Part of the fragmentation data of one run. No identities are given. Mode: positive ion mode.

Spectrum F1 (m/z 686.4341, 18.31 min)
VS 50-100%: 100.9041,133.0831,158.9632,221.1376,267.1856,273.1823,350.2180,384.2384,409.3918,445.3328,553.2545,560.8505,619.1710,651.3950,676.9640,683.4294,683.5359,683.9771

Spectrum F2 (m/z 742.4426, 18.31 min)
VS 50-100%: 708.4570,708.9575
S 15-50%: 505.1187,599.5002,709.4625,739.5055
M 4-15%: 129.9924,226.9535,317.2423,333.1122,337.2845,373.0114,393.2168,400.9586,469.3584,738.4879,738.9736,740.5288

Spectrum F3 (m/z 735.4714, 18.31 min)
VS 50-100%: 158.9607,226.9509,236.1480,474.3762,475.3805,480.3617,498.3812,731.4535,731.4903
S 15-50%: 337.1712,365.2412,419.7580,430.8981,499.3825,538.5644,610.9525,656.9489,674.6821

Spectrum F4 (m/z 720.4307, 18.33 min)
VS 50-100%: 686.4517,686.9556
S 15-50%: 687.4452,717.9489
M 4-15%: 139.1176,144.1008,311.2621,362.9319,375.2984,600.2361,650.4103,650.5169,663.8850,686.1927,687.3715,701.6647,717.4210,717.5637

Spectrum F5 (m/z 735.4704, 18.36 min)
VS 50-100%: 474.3752
S 15-50%: 162.1078,220.2292,226.9491,236.1466,238.1481,383.0415,498.3704,535.9254,599.4997,634.8954,660.5859,664.4465,686.4319,716.5002,732.0102,732.2095,732.4693

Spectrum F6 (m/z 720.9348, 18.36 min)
VS 50-100%: 686.4468,686.9553
S 15-50%: 226.9541,687.4518
M 4-15%: 174.9418,383.1973,567.9049,601.7091,682.5161,684.0925,686.3065,686.3589,686.7135,687.0891,687.9232,709.8331,717.4792,717.9631

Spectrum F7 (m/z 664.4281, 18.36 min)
VS 50-100%: 664.4354
S 15-50%: 136.0605,595.3622,661.4710,662.4902
M 4-15%: 137.0570,226.9442,237.1757,304.2715,351.2989,430.9204,450.2858,480.3659,495.2678,525.3711,538.3517,653.9525,656.7293

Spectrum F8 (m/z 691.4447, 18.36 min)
VS 50-100%: 687.4555,687.9539
S 15-50%: 197.9778,216.9042,226.9492,240.1488,266.2559,325.2041,332.1138,355.2268,465.3696,537.4055,553.1981,677.8133,686.9639,687.8615,688.4640,689.5181

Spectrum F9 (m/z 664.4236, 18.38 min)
VS 50-100%: 662.4868
S 15-50%: 136.0572,196.1008,311.2976,362.9161,367.3636,392.7440,410.2750,439.1974,495.2620,521.4617,561.9313,597.4119,599.3546,659.6974,661.3541,661.4667,662.4385

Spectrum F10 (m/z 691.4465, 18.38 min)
VS 50-100%: 687.4529
S 15-50%: 158.9660,226.9473,262.0447,265.9592,288.1869,291.2460,547.4483,549.4707,551.4872,557.8905,601.2955,603.5132,616.4808,626.0654,686.9548,687.9559,688.4464

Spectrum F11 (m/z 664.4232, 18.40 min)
VS 50-100%: 175.9781,217.1048,219.1262,221.1313,265.1661,358.2760,375.2445,392.9409,422.2700,501.8590,521.4489,526.8372,530.2141,552.3378,628.8667,661.4575,661.9644,662.4728

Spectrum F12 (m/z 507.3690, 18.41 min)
VS 50-100%: 150.1309,168.9996,187.0271,223.1098,291.2390,371.1611,425.3759,437.2233,438.2299,439.1481,447.3418,487.2221,487.3763
S 15-50%: 123.1148,163.1514,301.9710,467.3043,492.5171

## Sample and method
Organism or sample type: Peltigera hymenina (lichen)
Acquired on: maXis
Preparation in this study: Lichen surface scraped with a needle, extracted with organic solvent (50:50 acetonitrile/water), analysed by UHPLC on a C18 column with Maxis Q-TOF, positive ESI, data-dependent MS/MS.
Method: UHPLC C18, Maxis Q-TOF, positive ESI
Material: lichen surface scrape
Extract: 50:50 acetonitrile/water
Data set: Peltigera sp Lichen Average Surface Scrape
Repository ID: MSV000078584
